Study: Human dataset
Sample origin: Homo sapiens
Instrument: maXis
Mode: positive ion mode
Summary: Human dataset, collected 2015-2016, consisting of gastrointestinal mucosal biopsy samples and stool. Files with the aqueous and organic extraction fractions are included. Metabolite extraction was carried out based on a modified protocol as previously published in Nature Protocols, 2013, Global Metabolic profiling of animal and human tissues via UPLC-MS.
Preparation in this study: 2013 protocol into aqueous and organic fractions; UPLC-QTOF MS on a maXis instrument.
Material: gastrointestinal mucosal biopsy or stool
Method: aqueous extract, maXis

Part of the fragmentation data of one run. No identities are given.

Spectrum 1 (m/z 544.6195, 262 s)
+++ [> 25 %]: 280.139, 209.101, 120.079, 129.102, 393.224, 110.070, 427.225. ++ [5–25 %]: 169.096, 298.135, 405.220, 141.101, 268.163, 336.160, 209.140, 281.141, 136.080, 181.105, 155.091, 249.120, 309.174, 314.161, 365.228, 186.088, 171.100, 263.138, 235.114, 409.215, 308.171, 347.699, 278.170, 111.071, 318.153, 330.192, 203.117, 447.236, 186.122.

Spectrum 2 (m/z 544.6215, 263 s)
+++ [> 25 %]: 110.071, 280.138, 120.079, 209.100, 169.099, 281.143. ++ [5–25 %]: 298.140, 141.099, 405.221, 223.152, 262.128, 237.133, 393.223, 336.165, 209.137, 308.169, 427.226, 121.083, 290.159, 365.226, 181.109, 263.134, 178.129, 102.054, 268.164, 236.151, 407.207, 221.132, 129.101, 176.106, 203.113, 251.150, 490.277, 210.101, 476.257, 270.145.

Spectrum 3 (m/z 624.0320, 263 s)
+++ [> 25 %]: 622.029. ++ [5–25 %]: 540.005. + [≤ 5 %]: 477.989, 558.016, 475.990, 393.970, 624.033, 455.986, 413.977, 415.971, 331.952, 541.007, 351.958.

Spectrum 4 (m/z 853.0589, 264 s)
+++ [> 25 %]: 465.128, 292.076, 305.098, 104.052, 466.128, 768.890, 431.138, 536.167, 235.055, 408.107, 238.118, 485.231, 185.090, 167.080, 769.392, 339.164, 838.447, 256.125. ++ [5–25 %]: 402.246, 357.178, 467.222, 306.101, 175.119, 467.123, 374.115, 674.339, 432.144, 824.925, 375.126, 242.117, 105.054, 207.059, 363.115, 409.109, 335.120, 374.202.

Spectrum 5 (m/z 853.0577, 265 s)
+++ [> 25 %]: 465.128, 431.139, 235.056, 305.098, 292.076, 104.051, 402.242, 258.091, 357.171, 408.107, 101.072, 768.885, 674.672, 335.122, 675.000, 146.063, 293.092, 185.089, 313.150, 517.268. ++ [5–25 %]: 238.118, 230.111, 370.173, 769.388, 199.108, 129.102, 270.145, 467.221, 313.212, 485.233, 305.135, 306.118, 838.460, 264.077, 588.310, 536.162.

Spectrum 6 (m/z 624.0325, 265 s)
+++ [> 25 %]: 622.029. ++ [5–25 %]: 540.005. + [≤ 5 %]: 558.014, 477.989, 393.970, 455.985, 475.993, 624.033, 413.975, 331.953, 415.973, 541.008, 351.958.

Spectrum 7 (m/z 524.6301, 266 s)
+++ [> 25 %]: 120.080, 233.163, 216.127, 129.101, 185.126, 240.134, 261.155. ++ [5–25 %]: 175.117, 234.166, 159.112, 258.142, 173.125, 159.078, 303.141, 385.208, 274.141, 187.107, 127.082, 294.118, 226.121, 136.075, 449.245, 338.184, 254.150, 359.441, 271.142, 277.154, 355.135, 255.142, 324.169, 156.079, 289.683, 474.264, 466.262, 485.239, 178.076.

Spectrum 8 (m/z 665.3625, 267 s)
+++ [> 25 %]: 622.026. ++ [5–25 %]: 623.025, 129.100, 120.077, 477.977, 183.149, 113.071, 626.409, 665.357, 558.019, 258.110, 278.113, 155.117, 260.194, 407.830, 540.003, 430.698. + [≤ 5 %]: 410.210, 435.204, 146.060, 335.683, 152.063, 354.210, 457.253, 645.379, 294.217, 468.212, 625.115, 248.068, 631.310, 393.720, 563.784, 619.316, 631.437, 298.731, 611.371.

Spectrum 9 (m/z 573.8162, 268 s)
+++ [> 25 %]: 573.814, 129.100, 572.024, 320.181, 425.233, 517.275, 213.085, 120.078, 226.118, 381.224, 496.293, 473.764, 333.158, 315.146, 328.694, 197.128, 188.075, 540.281, 293.162. ++ [5–25 %]: 463.249, 474.760, 217.130, 130.081, 217.165, 430.232, 115.085, 185.126, 310.183, 219.133, 311.179, 446.234, 297.189, 564.545, 193.157, 514.937, 110.072.

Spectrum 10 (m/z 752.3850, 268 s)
+++ [> 25 %]: 171.149, 199.142, 129.098, 172.154, 282.174, 752.375, 602.016. ++ [5–25 %]: 200.145, 450.698, 556.981, 110.070, 103.056, 527.782, 401.158, 577.063, 202.084, 127.084, 139.092, 573.302, 237.122, 330.170, 495.162, 723.867, 216.100, 229.089, 233.144, 327.287, 221.114, 610.039, 116.052, 158.047, 166.088, 291.014, 744.820, 241.074, 318.146.

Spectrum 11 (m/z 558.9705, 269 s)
+++ [> 25 %]: 156.077, 110.069, 120.079, 393.232, 423.235, 280.137, 169.096, 365.224, 192.076, 270.142, 209.102, 215.135, 326.177, 157.081, 255.140, 262.128, 223.152, 178.131, 199.111, 129.102, 181.105, 141.098, 173.127. ++ [5–25 %]: 322.184, 298.144, 286.165, 201.123, 165.111, 187.143, 240.166, 255.179, 339.218, 217.075, 499.249, 502.781, 539.740.

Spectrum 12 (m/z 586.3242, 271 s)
+++ [> 25 %]: 129.101, 120.079, 233.162, 226.119, 339.201, 187.069, 227.101, 183.150, 558.015, 186.086, 566.360, 304.167, 121.081, 155.078, 389.254. ++ [5–25 %]: 417.248, 470.325, 401.190, 242.185, 472.325, 184.109, 187.113, 166.085, 374.164, 469.309, 209.090, 217.134, 460.758, 136.077, 226.156, 157.100, 311.206, 252.169, 385.210, 245.127, 210.166.

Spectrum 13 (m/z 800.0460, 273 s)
+++ [> 25 %]: 185.165, 213.159, 660.374, 129.102, 227.100, 186.165, 120.080, 136.077. ++ [5–25 %]: 183.143, 478.275, 404.233, 169.068, 775.408, 541.297, 341.138, 589.343, 214.163, 368.115, 187.105, 408.240, 199.107, 661.384, 171.149, 475.263, 174.136, 505.227, 507.244, 237.133, 340.199, 427.248, 431.147, 226.119, 232.109, 312.224, 441.207, 468.273.

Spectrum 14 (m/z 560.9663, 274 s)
+++ [> 25 %]: 188.068, 237.132, 159.091. ++ [5–25 %]: 205.096, 451.267, 146.059, 189.074, 220.109, 227.101, 166.060, 129.100, 206.096, 350.218, 131.080, 251.153, 110.071, 164.121, 238.134, 209.142, 173.128, 233.139, 141.064, 199.112, 352.198, 130.051, 525.286, 160.097, 457.191, 496.251, 452.261, 244.130, 201.124, 426.197, 380.188, 120.077, 213.084.

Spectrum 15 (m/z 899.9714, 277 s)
+++ [> 25 %]: 129.101, 227.100, 199.107, 315.199, 370.170, 899.969, 198.120, 216.133, 230.150, 311.211, 430.195, 226.121. ++ [5–25 %]: 187.071, 256.161, 297.191, 405.244, 359.138, 169.131, 437.223, 130.101, 290.153, 566.369, 498.787, 414.167, 212.138, 136.074, 772.428, 120.079, 213.084, 432.189, 138.128, 480.264, 110.071, 128.090, 155.078, 228.169.

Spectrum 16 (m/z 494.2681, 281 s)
+++ [> 25 %]: 494.268, 144.076. ++ [5–25 %]: 120.079, 133.084, 129.101, 157.096, 491.758, 201.123, 213.086, 388.947, 194.133, 323.150, 85.938, 161.065, 184.105, 142.116, 228.103, 341.370, 233.068, 131.081, 136.074, 283.139, 184.145, 189.040, 357.980, 492.264, 110.069, 174.017, 304.111, 234.071, 267.179, 469.758, 147.095, 226.117.

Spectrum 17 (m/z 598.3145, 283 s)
+++ [> 25 %]: 136.075, 171.148, 417.715, 199.143, 418.219, 284.139, 256.140. ++ [5–25 %]: 125.071, 551.294, 305.155, 159.092, 137.078, 322.189, 499.246, 404.216, 119.049, 263.138, 172.152, 230.112, 450.240, 268.139, 233.130, 362.207, 303.185, 226.154, 385.182, 155.083, 386.222, 226.117, 136.095, 552.294, 166.087, 120.083, 200.147, 500.248, 344.174.

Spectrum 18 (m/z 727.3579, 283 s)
+++ [> 25 %]: 129.101, 155.081, 227.104, 199.104, 159.077. ++ [5–25 %]: 169.131, 212.165, 181.133, 308.171, 157.096, 200.105, 372.180, 101.068, 226.153, 401.174, 185.158, 355.155, 606.769, 173.121, 551.874, 627.329, 664.395, 230.150, 369.182, 529.747, 183.150, 426.969, 213.087, 615.673, 723.380, 193.100, 359.149, 173.078, 725.378, 705.856, 209.097.

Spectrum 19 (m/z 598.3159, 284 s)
+++ [> 25 %]: 136.074, 171.147, 199.143, 417.716, 284.137. ++ [5–25 %]: 418.213, 125.071, 226.155, 260.137, 129.101, 551.290, 335.176, 159.092, 178.065, 130.065, 199.106, 368.897, 499.755, 159.058, 269.130, 143.080, 226.118, 499.241, 450.248, 322.184, 410.189, 416.188, 120.082, 212.098, 408.713, 211.117, 172.150, 268.143, 273.135, 207.112, 314.166.

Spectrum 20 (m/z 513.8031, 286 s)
+++ [> 25 %]: 133.086, 177.111, 144.075, 221.140. ++ [5–25 %]: 134.086, 376.916, 120.079, 124.083, 161.065, 129.100, 492.071, 58.955, 110.073, 166.091, 331.183, 122.066, 188.102, 398.229, 102.065, 131.136, 459.241, 490.414, 165.075, 419.232, 165.093, 309.165, 421.699, 189.054.

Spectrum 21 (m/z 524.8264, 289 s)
+++ [> 25 %]: 133.085, 177.110. ++ [5–25 %]: 102.067, 144.076, 243.120, 146.097, 221.138, 166.088, 155.095, 129.102, 199.125, 175.098, 199.094, 124.081, 265.164, 157.103, 110.070, 113.062, 352.686, 167.081, 222.135, 157.128, 159.105, 320.141, 139.889, 195.120, 357.200, 135.092, 435.418, 365.078, 258.178, 125.080, 339.192, 188.102, 240.134, 45.951.

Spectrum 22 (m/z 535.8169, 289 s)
+++ [> 25 %]: 144.076, 166.089, 133.085, 177.112, 221.137, 102.065, 188.102. ++ [5–25 %]: 129.101, 155.100, 283.177, 232.125, 110.070, 134.088, 266.185, 328.669, 331.172, 233.065, 210.113, 146.097, 169.141.

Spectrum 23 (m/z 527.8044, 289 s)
+++ [> 25 %]: 133.084, 177.112, 124.081, 221.138. ++ [5–25 %]: 144.077, 463.259, 249.128, 166.088, 188.104, 247.903, 494.241, 102.069, 286.145, 120.080, 309.197, 219.162, 453.733, 495.233, 187.124, 522.779, 278.135, 332.866, 294.161, 415.210, 175.097, 179.122, 223.069, 470.211, 113.073, 202.132, 209.130, 239.146, 331.175, 479.245.

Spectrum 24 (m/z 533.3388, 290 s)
+++ [> 25 %]: 133.084, 177.111, 144.078, 166.089, 221.137. ++ [5–25 %]: 102.065, 261.135, 342.245, 437.125, 136.062, 454.970, 469.246, 169.109, 462.882, 196.099, 262.132, 189.044, 100.986, 199.176, 263.092, 267.231, 369.833, 196.077, 217.095, 408.871, 129.119, 189.090, 298.182, 329.228, 417.148, 377.800, 419.233, 388.923, 105.051, 183.057, 265.162.

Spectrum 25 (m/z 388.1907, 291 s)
+++ [> 25 %]: 120.079, 110.073, 257.136, 166.059. ++ [5–25 %]: 235.120, 121.086, 207.130, 103.055, 109.973, 341.238, 382.151, 241.016, 162.103, 104.052, 184.947, 310.047, 322.650, 339.815, 138.060, 332.225, 115.961, 226.051, 270.926, 133.971, 175.944, 273.129, 155.067, 136.048, 164.983, 104.035, 214.095, 280.857, 385.134, 273.165, 303.059, 288.885.

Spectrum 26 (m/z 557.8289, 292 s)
+++ [> 25 %]: 133.085, 144.076, 177.111. ++ [5–25 %]: 166.090, 188.102, 221.136, 129.103, 155.099, 233.067, 102.067, 124.077, 287.152, 309.191, 277.090, 349.179, 174.038, 178.115, 142.088, 221.179, 327.203, 103.058, 265.164.

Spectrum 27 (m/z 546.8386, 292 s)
+++ [> 25 %]: 133.085, 177.112. ++ [5–25 %]: 124.079, 221.138, 144.076, 155.096, 102.065, 166.085, 134.090, 146.092, 159.090, 525.275, 265.156, 188.103, 111.068, 393.216, 166.062, 168.104, 110.069, 459.190, 237.133, 239.146, 199.091, 375.194, 227.064. + [≤ 5 %]: 131.067, 419.224, 178.114, 243.117, 183.146, 137.990.

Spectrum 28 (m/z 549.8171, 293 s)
+++ [> 25 %]: 177.111, 133.085, 144.076, 166.090. ++ [5–25 %]: 131.068, 221.138, 175.096, 178.114, 124.078, 155.098, 134.087, 188.102, 525.290, 102.068, 143.116, 129.099, 135.098, 166.057, 287.145, 239.147, 437.235, 265.172, 435.230, 120.076, 309.189, 479.247, 331.171, 480.242, 146.093, 284.172, 463.263.

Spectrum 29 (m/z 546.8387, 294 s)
+++ [> 25 %]: 133.085, 177.111, 221.138. ++ [5–25 %]: 102.065, 144.074, 175.097, 155.095, 136.073, 265.164, 146.091, 134.091, 217.102, 229.101, 131.067, 187.141, 209.136, 331.167, 223.153, 213.084, 243.119, 135.093, 153.083, 287.150, 308.085, 481.259, 178.126, 124.088, 312.203, 220.104, 337.174, 309.190, 436.281, 118.086, 372.242, 395.473.

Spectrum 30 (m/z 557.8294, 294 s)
+++ [> 25 %]: 133.084, 177.112, 144.076, 120.078, 102.068, 166.086. ++ [5–25 %]: 131.070, 322.185, 283.174, 129.101, 188.102, 209.102, 221.136, 265.162, 338.091, 178.113, 167.099, 175.096, 132.108, 113.077, 347.165, 268.160, 466.275, 555.405, 241.071, 287.146, 333.160, 175.128, 190.073, 487.382, 270.139, 199.109, 227.169, 428.284.

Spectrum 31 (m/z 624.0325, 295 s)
+++ [> 25 %]: 622.029. ++ [5–25 %]: 540.005. + [≤ 5 %]: 477.988, 558.015, 393.970, 475.993, 624.034, 455.987, 413.978, 415.970, 331.953, 541.006, 457.981, 289.942, 478.984.

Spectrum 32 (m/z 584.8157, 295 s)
+++ [> 25 %]: 582.319, 582.822. ++ [5–25 %]: 129.102, 110.072, 120.079, 558.013, 280.136, 237.131. + [≤ 5 %]: 169.099, 209.100, 121.081, 173.129, 209.135, 244.129, 201.085, 226.118, 296.135, 160.045, 455.985, 177.113, 298.134, 277.173, 127.091, 268.160, 524.243, 251.146, 286.168, 308.104, 128.107, 207.168, 264.179, 393.283, 181.040, 466.279, 582.914, 168.108.

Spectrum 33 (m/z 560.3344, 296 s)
+++ [> 25 %]: 133.085, 102.067, 177.112, 146.093, 124.078. ++ [5–25 %]: 155.097, 117.089, 134.087, 111.073, 159.104, 168.105, 142.092, 221.137, 199.124, 120.079, 178.116, 131.069. + [≤ 5 %]: 110.071, 175.093, 135.126, 227.170, 367.882, 505.312, 89.057, 147.098, 203.083, 103.070, 224.169, 176.099, 428.054, 543.288, 149.018, 195.090, 237.143, 116.075, 143.116.

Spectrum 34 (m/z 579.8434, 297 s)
+++ [> 25 %]: 177.111, 133.086, 144.075, 166.090, 221.136. ++ [5–25 %]: 188.100, 185.163, 243.123, 265.165, 303.138, 331.176, 375.200, 479.241, 134.094, 129.101, 155.095, 419.224, 120.078, 437.229, 254.144, 146.095, 232.124, 213.158, 226.119, 199.094.

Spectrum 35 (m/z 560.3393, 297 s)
+++ [> 25 %]: 133.085, 177.111, 124.079, 102.067. ++ [5–25 %]: 146.091, 155.096, 129.098, 131.078, 175.096, 117.087, 134.089, 112.071, 299.959, 164.105, 183.147, 475.163, 113.058, 342.796, 386.946, 123.082, 221.134, 275.080, 374.219, 553.248, 285.171, 101.094, 496.809, 187.111, 190.116, 390.182, 539.666, 557.792, 120.078, 178.107, 192.950, 302.180.

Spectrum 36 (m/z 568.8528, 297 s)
+++ [> 25 %]: 133.085, 177.113, 221.139. ++ [5–25 %]: 102.066, 113.058, 188.104, 144.077, 117.093, 135.091, 155.097, 134.087, 175.093, 567.289, 166.088, 331.171, 111.072, 131.069, 267.175, 309.190, 125.080, 199.125, 239.155, 265.163, 120.084, 201.142, 243.120, 468.716, 494.265, 122.063, 179.133, 183.149, 187.073, 370.793, 221.179, 276.150.

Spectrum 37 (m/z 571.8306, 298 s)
+++ [> 25 %]: 280.140, 133.085, 129.101, 120.079, 177.114, 110.071, 377.225, 144.075, 221.138, 121.082, 155.102. ++ [5–25 %]: 209.103, 283.178, 185.127, 176.105, 285.147, 298.135, 405.218, 281.142, 348.154, 124.081, 130.052, 567.339, 199.089, 365.225, 393.221, 460.247, 142.093, 239.152, 261.134, 227.176, 562.316, 570.317, 102.067, 253.090, 314.145.

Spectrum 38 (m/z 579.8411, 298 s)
+++ [> 25 %]: 129.102, 133.086, 155.095, 211.156, 146.093, 102.066, 201.098, 209.099, 175.117, 548.273, 244.133, 564.276, 520.349, 115.088, 572.745, 199.128, 168.105, 444.220, 219.077, 222.141, 144.076, 344.130, 121.075, 124.079, 136.072, 323.740, 337.218, 89.020, 398.277, 574.816, 197.084, 250.249, 430.748.

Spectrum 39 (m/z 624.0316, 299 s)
+++ [> 25 %]: 622.029. ++ [5–25 %]: 540.005, 477.988. + [≤ 5 %]: 558.016, 393.969, 475.992, 455.986, 413.976, 624.033, 331.954, 415.971, 351.959, 541.004, 289.942.

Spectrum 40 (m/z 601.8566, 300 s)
+++ [> 25 %]: 133.085, 177.111, 144.076, 166.090. ++ [5–25 %]: 188.102, 221.136, 102.068, 155.098, 134.089, 146.091, 243.117, 262.125, 175.093, 265.164, 283.174, 131.071, 199.125, 124.080, 120.079, 347.169, 479.250, 210.115, 435.213.
